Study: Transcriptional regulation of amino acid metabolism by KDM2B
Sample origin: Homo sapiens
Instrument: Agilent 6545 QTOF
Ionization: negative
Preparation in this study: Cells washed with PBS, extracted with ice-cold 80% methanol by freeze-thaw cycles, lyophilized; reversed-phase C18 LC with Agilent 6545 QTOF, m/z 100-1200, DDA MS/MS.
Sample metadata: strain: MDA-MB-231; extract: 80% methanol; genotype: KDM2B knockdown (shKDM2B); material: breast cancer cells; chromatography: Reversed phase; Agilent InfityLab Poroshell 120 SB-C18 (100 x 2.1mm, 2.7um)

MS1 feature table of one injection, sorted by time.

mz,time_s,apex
257.139,583,6.6e4
477.273,584,2.3e5
511.133,584,5.6e4
241.010,586,3.1e5
356.255,586,3.5e4
563.728,586,3.4e4
891.465,587,1.5e5
914.465,587,1.1e5
265.010,587,5.6e4
909.455,587,4.5e4
256.155,588,8.2e4
334.998,588,7.0e4
299.016,588,6.2e4
955.985,588,4.1e4
801.834,588,4.1e4
885.865,589,8.4e4
164.926,589,8.2e4
245.139,589,3.6e4
229.108,590,4.7e4
231.050,590,1.1e5
324.993,590,6.2e4
336.193,592,5.0e4
331.022,593,6.4e4
281.006,593,5.3e4
621.261,593,3.9e4
231.123,594,2.0e5
213.113,594,5.1e4
589.249,594,3.5e4
145.086,594,2.1e5
379.143,597,4.8e4
125.096,597,6.8e4
361.151,598,6.1e4
319.002,598,1.5e5
289.012,598,8.4e4
371.060,598,8.0e4
349.013,599,1.0e5
315.145,599,5.7e4
387.010,599,5.2e4
825.921,600,1.3e5
315.027,600,8.6e4
411.009,600,7.0e4
434.083,600,5.8e4
498.980,600,5.0e4
421.037,601,2.1e5
269.006,601,6.3e4
157.049,601,4.9e4
245.139,601,4.9e4
285.000,601,4.8e4
483.008,601,3.7e4
238.037,601,3.6e4
375.030,602,8.0e4
237.077,602,1.6e5
245.001,602,1.3e5
437.007,603,4.2e4
310.002,603,4.1e4
466.166,604,3.5e4
301.012,604,1.1e5
334.998,604,6.9e4
210.999,604,6.0e4
271.119,604,3.5e4
201.931,605,3.9e4
345.018,605,3.5e4
295.021,605,4.7e4
605.331,606,4.2e4
206.033,606,3.6e4
203.128,607,7.0e4
265.010,607,6.4e4
803.841,608,6.3e4
185.081,608,3.8e4
429.020,608,3.4e4
259.118,608,5.8e4
279.008,609,2.3e5
255.026,609,1.8e5
490.088,610,1.5e5
476.093,610,1.5e5
508.031,610,4.0e4
522.099,610,3.9e4
243.005,610,4.8e4
381.019,611,1.0e5
297.036,611,4.3e4
901.438,611,1.1e5
479.167,611,6.6e4
331.022,611,6.3e4
390.240,611,5.6e4
448.154,612,4.4e4
229.144,612,3.8e4
243.124,613,1.7e5
461.167,613,5.4e4
194.045,614,1.5e5
880.406,614,4.5e4
170.986,614,6.5e4
299.150,614,3.4e4
257.139,615,1.5e5
268.985,616,1.1e5
391.003,616,3.3e4
245.102,617,4.0e4
949.409,617,3.8e4
164.926,618,8.3e4
448.155,619,3.9e4
267.091,620,1.3e5
